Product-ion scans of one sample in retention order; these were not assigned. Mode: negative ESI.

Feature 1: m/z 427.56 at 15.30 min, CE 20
{308.01, 13}
{324.01, 13}
{347.98, 30}
{366.99, 17}
{367.97, 36}
{381.30, 12}
{387.97, 32}
{407.95, 39}
{427.20, 28}
{427.94, 100}

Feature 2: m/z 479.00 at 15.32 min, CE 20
{315.00, 25}
{335.04, 39}
{358.96, 39}
{378.95, 31}
{398.99, 37}
{405.22, 32}
{418.97, 56}
{438.98, 33}
{458.94, 43}
{478.94, 100}

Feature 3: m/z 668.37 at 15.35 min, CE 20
{342.02, 49}
{448.86, 59}
{528.02, 51}
{544.94, 64}
{547.93, 100}
{587.90, 51}
{588.86, 93}
{608.91, 68}
{628.84, 78}
{648.93, 60}

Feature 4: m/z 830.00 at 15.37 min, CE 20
{281.23, 42}
{307.24, 15}
{314.03, 9}
{423.99, 10}
{506.24, 19}
{609.96, 9}
{769.46, 100}
{770.42, 91}
{809.82, 11}
{829.93, 27}

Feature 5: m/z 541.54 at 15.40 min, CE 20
{357.98, 19}
{442.02, 27}
{461.95, 22}
{473.22, 46}
{481.92, 28}
{495.39, 49}
{501.90, 22}
{521.96, 31}
{541.32, 18}
{541.93, 100}

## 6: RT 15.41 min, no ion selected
{540.25, 50}
{706.60, 20}
{747.27, 40}
{765.00, 100}
{798.00, 50}
{807.15, 50}
{822.50, 7}

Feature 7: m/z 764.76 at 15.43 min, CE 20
{255.23, 45}
{448.21, 23}
{466.26, 100}
{466.76, 43}
{500.86, 22}
{518.94, 37}
{565.54, 16}
{704.40, 99}
{704.95, 16}
{764.93, 22}

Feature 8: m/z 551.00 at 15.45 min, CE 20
{341.08, 50}
{346.97, 65}
{366.97, 65}
{386.94, 46}
{406.91, 45}
{450.86, 45}
{490.89, 54}
{510.98, 73}
{530.95, 42}
{550.89, 100}

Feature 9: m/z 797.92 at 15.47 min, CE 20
{504.00, 26}
{518.00, 26}
{563.90, 26}
{573.95, 61}
{611.96, 27}
{634.04, 33}
{657.84, 32}
{717.86, 100}
{778.05, 34}
{797.86, 95}

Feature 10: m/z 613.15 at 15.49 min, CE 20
{404.96, 33}
{408.93, 39}
{428.93, 36}
{448.92, 32}
{513.00, 41}
{532.92, 48}
{552.91, 38}
{572.89, 45}
{592.90, 46}
{612.92, 100}

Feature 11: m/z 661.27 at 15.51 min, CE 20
{377.08, 40}
{416.98, 69}
{430.97, 34}
{456.89, 36}
{476.92, 41}
{496.91, 37}
{560.89, 70}
{621.00, 48}
{640.97, 41}
{660.87, 100}

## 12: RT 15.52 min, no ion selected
{489.86, 29}
{639.00, 44}
{746.44, 100}
{807.27, 49}
{833.31, 66}

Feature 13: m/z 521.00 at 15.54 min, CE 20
{328.99, 20}
{356.99, 20}
{360.99, 19}
{396.93, 18}
{420.94, 18}
{440.94, 26}
{460.94, 40}
{480.94, 35}
{500.95, 41}
{520.93, 100}

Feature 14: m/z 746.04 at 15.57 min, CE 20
{255.20, 71}
{281.23, 34}
{508.23, 27}
{521.90, 32}
{541.98, 38}
{625.92, 31}
{665.92, 33}
{705.91, 57}
{726.02, 34}
{745.93, 100}

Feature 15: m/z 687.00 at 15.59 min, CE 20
{340.98, 43}
{396.91, 48}
{462.97, 69}
{482.93, 86}
{502.92, 89}
{522.89, 46}
{566.88, 47}
{626.88, 46}
{646.88, 47}
{686.91, 100}

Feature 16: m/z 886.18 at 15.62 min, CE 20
{335.24, 51}
{337.29, 99}
{363.29, 100}
{365.29, 51}
{602.02, 12}
{641.90, 24}
{741.90, 22}
{826.47, 95}
{885.82, 16}
{886.34, 15}

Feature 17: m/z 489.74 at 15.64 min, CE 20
{363.96, 9}
{366.02, 13}
{369.99, 10}
{385.94, 15}
{389.95, 23}
{409.93, 25}
{429.93, 46}
{449.91, 17}
{469.93, 25}
{489.94, 100}

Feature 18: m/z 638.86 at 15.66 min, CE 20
{394.97, 26}
{414.94, 33}
{474.92, 27}
{492.98, 26}
{538.92, 44}
{550.91, 25}
{578.91, 39}
{598.91, 24}
{618.85, 24}
{638.93, 100}

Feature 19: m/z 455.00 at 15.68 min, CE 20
{311.03, 32}
{315.04, 16}
{330.96, 22}
{334.99, 14}
{374.96, 16}
{394.95, 40}
{409.24, 28}
{414.94, 25}
{434.92, 29}
{454.94, 100}

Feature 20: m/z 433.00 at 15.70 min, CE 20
{214.15, 13}
{307.04, 23}
{328.99, 17}
{345.00, 14}
{352.99, 29}
{372.96, 51}
{392.95, 32}
{405.25, 13}
{412.92, 32}
{432.94, 100}

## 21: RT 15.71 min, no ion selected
{408.54, 100}
{412.75, 44}
{427.60, 44}
{529.89, 72}
{807.25, 56}
{832.50, 22}
{835.50, 22}
{920.25, 56}

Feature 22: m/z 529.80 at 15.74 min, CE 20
{326.07, 18}
{361.99, 19}
{385.96, 16}
{425.94, 19}
{429.89, 28}
{449.94, 25}
{469.92, 28}
{489.94, 32}
{509.94, 39}
{529.92, 100}

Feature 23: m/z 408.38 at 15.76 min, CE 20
{300.97, 29}
{304.99, 32}
{324.98, 20}
{344.99, 20}
{347.99, 19}
{367.98, 18}
{368.96, 38}
{388.23, 54}
{388.96, 33}
{408.22, 100}

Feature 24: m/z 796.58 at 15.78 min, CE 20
{532.90, 39}
{552.92, 43}
{570.86, 47}
{572.94, 41}
{592.93, 66}
{636.91, 38}
{656.94, 38}
{736.85, 52}
{796.46, 100}
{796.89, 89}

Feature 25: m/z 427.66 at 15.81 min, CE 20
{300.89, 13}
{319.98, 24}
{342.00, 15}
{347.98, 17}
{367.95, 38}
{384.14, 13}
{388.02, 32}
{407.92, 30}
{427.38, 13}
{427.96, 100}

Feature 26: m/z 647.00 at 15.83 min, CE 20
{402.97, 48}
{442.91, 55}
{462.93, 60}
{482.92, 49}
{546.92, 36}
{566.93, 51}
{586.89, 54}
{606.86, 36}
{626.89, 62}
{646.88, 100}

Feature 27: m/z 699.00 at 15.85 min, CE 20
{474.93, 40}
{514.91, 25}
{538.92, 28}
{578.92, 33}
{598.91, 27}
{618.92, 32}
{638.85, 44}
{658.92, 44}
{678.91, 40}
{698.93, 100}

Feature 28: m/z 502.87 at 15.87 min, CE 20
{330.96, 19}
{338.95, 20}
{359.00, 29}
{378.95, 24}
{402.91, 44}
{422.95, 21}
{442.96, 35}
{462.93, 31}
{482.97, 38}
{502.95, 100}

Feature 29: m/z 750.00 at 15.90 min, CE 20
{331.26, 25}
{471.95, 21}
{542.03, 19}
{609.93, 27}
{629.87, 22}
{649.89, 33}
{669.96, 25}
{709.89, 23}
{729.92, 37}
{749.92, 100}

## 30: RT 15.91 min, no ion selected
{434.00, 80}
{487.20, 27}
{610.43, 67}
{701.29, 20}
{746.50, 13}
{806.48, 100}
{834.15, 67}

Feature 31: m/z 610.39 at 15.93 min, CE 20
{386.93, 19}
{426.98, 24}
{446.93, 19}
{490.91, 20}
{530.92, 20}
{550.85, 19}
{564.49, 100}
{569.96, 19}
{589.98, 22}
{590.86, 31}

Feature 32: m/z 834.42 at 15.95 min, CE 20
{255.24, 13}
{283.26, 31}
{310.31, 18}
{311.32, 100}
{419.19, 11}
{437.16, 41}
{650.80, 7}
{747.37, 7}
{774.44, 81}
{834.30, 11}

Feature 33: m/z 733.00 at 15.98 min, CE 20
{488.93, 33}
{508.92, 40}
{546.94, 36}
{548.91, 33}
{552.93, 39}
{632.91, 40}
{672.94, 36}
{692.84, 35}
{712.88, 62}
{732.88, 100}

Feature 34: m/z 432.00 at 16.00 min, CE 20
{175.01, 7}
{308.00, 8}
{312.05, 7}
{328.04, 11}
{331.98, 12}
{351.97, 20}
{371.96, 19}
{391.96, 27}
{411.95, 26}
{431.95, 100}

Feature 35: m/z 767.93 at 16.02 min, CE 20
{324.13, 46}
{483.99, 43}
{512.92, 42}
{528.05, 41}
{543.93, 28}
{565.50, 30}
{707.89, 30}
{727.87, 74}
{747.90, 59}
{767.88, 100}

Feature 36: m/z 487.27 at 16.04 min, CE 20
{302.99, 24}
{323.02, 53}
{342.99, 26}
{362.98, 28}
{386.96, 22}
{407.00, 30}
{426.93, 36}
{446.93, 38}
{466.95, 29}
{486.92, 100}

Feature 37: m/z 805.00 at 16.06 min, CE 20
{255.21, 54}
{282.26, 28}
{367.09, 35}
{480.27, 42}
{506.20, 44}
{510.89, 29}
{580.92, 28}
{744.41, 36}
{745.45, 100}
{804.86, 44}

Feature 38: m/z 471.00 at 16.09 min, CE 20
{299.01, 14}
{326.97, 29}
{350.99, 15}
{366.94, 17}
{370.96, 16}
{390.95, 30}
{410.93, 24}
{430.90, 25}
{450.94, 38}
{470.95, 100}

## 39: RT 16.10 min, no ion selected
{427.71, 88}
{448.00, 50}
{481.00, 100}
{745.71, 12}

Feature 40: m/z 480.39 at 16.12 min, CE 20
{317.00, 55}
{356.96, 39}
{399.92, 42}
{400.91, 58}
{406.20, 61}
{419.95, 61}
{420.93, 100}
{440.93, 73}
{460.91, 77}
{480.18, 39}

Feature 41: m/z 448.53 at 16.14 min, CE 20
{304.96, 19}
{320.95, 24}
{325.00, 15}
{340.99, 13}
{348.97, 19}
{368.96, 32}
{388.93, 33}
{408.94, 31}
{428.92, 50}
{448.91, 100}

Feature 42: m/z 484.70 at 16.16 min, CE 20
{320.99, 26}
{338.99, 16}
{340.99, 30}
{361.00, 23}
{364.98, 19}
{404.96, 35}
{424.96, 30}
{444.93, 45}
{464.89, 33}
{484.91, 100}

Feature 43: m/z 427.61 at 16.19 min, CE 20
{308.04, 11}
{324.03, 14}
{327.96, 11}
{344.00, 11}
{348.02, 25}
{367.96, 34}
{387.95, 27}
{407.95, 32}
{427.22, 22}
{427.97, 100}

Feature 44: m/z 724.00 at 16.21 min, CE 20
{412.02, 25}
{428.11, 15}
{460.21, 18}
{514.87, 25}
{579.97, 37}
{623.95, 50}
{643.88, 16}
{683.88, 18}
{703.93, 26}
{723.91, 100}

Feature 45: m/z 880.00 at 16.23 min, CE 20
{281.21, 25}
{465.93, 23}
{508.27, 23}
{587.98, 26}
{597.88, 49}
{759.86, 28}
{773.49, 32}
{779.85, 24}
{799.86, 29}
{879.89, 100}

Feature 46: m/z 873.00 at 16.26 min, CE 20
{372.97, 28}
{420.96, 31}
{609.01, 41}
{628.93, 34}
{646.93, 29}
{648.95, 52}
{752.90, 34}
{772.89, 27}
{812.92, 28}
{872.87, 100}

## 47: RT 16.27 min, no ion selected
{407.25, 27}
{424.50, 40}
{454.00, 53}
{486.75, 100}
{746.36, 33}
{807.57, 37}

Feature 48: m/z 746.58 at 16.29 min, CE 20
{255.28, 73}
{508.32, 44}
{542.93, 38}
{602.92, 50}
{606.89, 38}
{646.96, 46}
{686.95, 38}
{726.89, 69}
{746.56, 43}
{746.86, 100}

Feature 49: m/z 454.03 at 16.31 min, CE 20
{306.02, 10}
{334.07, 14}
{354.00, 10}
{373.94, 11}
{388.23, 14}
{394.03, 29}
{408.22, 100}
{413.97, 23}
{433.92, 32}
{453.95, 79}

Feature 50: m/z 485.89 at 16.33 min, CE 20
{320.09, 21}
{322.01, 32}
{339.93, 29}
{361.98, 22}
{385.94, 34}
{405.92, 36}
{425.95, 80}
{446.01, 48}
{465.91, 46}
{485.95, 100}

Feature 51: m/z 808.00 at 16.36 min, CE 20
{255.24, 85}
{508.20, 43}
{509.22, 56}
{584.10, 38}
{600.86, 47}
{663.90, 50}
{687.92, 36}
{747.89, 40}
{767.89, 57}
{807.85, 100}

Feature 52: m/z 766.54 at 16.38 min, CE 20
{303.21, 90}
{406.99, 45}
{424.90, 34}
{468.42, 45}
{565.57, 52}
{686.89, 73}
{726.97, 65}
{746.92, 35}
{766.48, 84}
{766.90, 100}

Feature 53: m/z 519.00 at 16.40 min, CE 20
{314.99, 29}
{334.99, 33}
{355.00, 45}
{374.96, 26}
{418.94, 29}
{438.94, 28}
{473.23, 20}
{478.93, 28}
{498.92, 34}
{518.96, 100}

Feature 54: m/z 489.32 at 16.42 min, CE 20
{305.03, 14}
{340.99, 16}
{362.97, 14}
{364.97, 24}
{389.00, 17}
{408.94, 25}
{428.93, 31}
{448.91, 32}
{468.90, 36}
{488.95, 100}

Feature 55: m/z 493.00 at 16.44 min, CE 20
{301.02, 15}
{349.07, 20}
{365.02, 15}
{366.97, 14}
{392.97, 19}
{412.95, 44}
{432.91, 33}
{452.91, 25}
{472.92, 40}
{492.95, 100}

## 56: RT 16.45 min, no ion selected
{407.10, 53}
{421.50, 12}
{430.00, 59}
{541.86, 100}
{759.15, 29}
{790.69, 82}

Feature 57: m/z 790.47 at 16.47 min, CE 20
{255.24, 43}
{323.10, 8}
{403.21, 12}
{466.23, 8}
{474.23, 19}
{474.68, 13}
{492.25, 98}
{730.44, 100}
{730.83, 19}
{744.47, 8}

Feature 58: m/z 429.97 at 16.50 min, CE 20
{301.98, 12}
{305.99, 18}
{322.04, 9}
{330.01, 19}
{342.01, 9}
{349.97, 21}
{369.98, 32}
{389.97, 32}
{409.95, 33}
{429.95, 100}

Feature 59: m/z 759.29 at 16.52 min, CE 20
{369.09, 71}
{494.96, 65}
{495.52, 70}
{534.92, 72}
{572.95, 79}
{576.88, 65}
{594.89, 70}
{619.05, 80}
{698.92, 100}
{738.91, 82}

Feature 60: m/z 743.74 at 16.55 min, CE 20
{281.23, 30}
{309.15, 32}
{339.15, 40}
{539.93, 37}
{623.86, 59}
{663.89, 50}
{683.95, 53}
{703.88, 32}
{723.92, 64}
{743.89, 100}

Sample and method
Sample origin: Mus musculus
MS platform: ABI Sciex 5500 QTrap
Preparation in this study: Lens homogenized in PBS, chloroform/methanol extraction with NaCl phase separation, dried organic phase reconstituted in chloroform/methanol; reversed-phase C18 LC, negative mode on ABI Sciex 5500 QTrap (EMS with IDA, precursor scans).
Sample: method: precursor scan 283, negative mode, C18; genotype: Gpx4 knockout; time: embryonic day 18.5; material: embryonic eye lens; sample source: Eye lens tissue
Study: Deficiency in glutathione peroxidase 4 (GPX4) results in abnormal lens development and newborn cataract
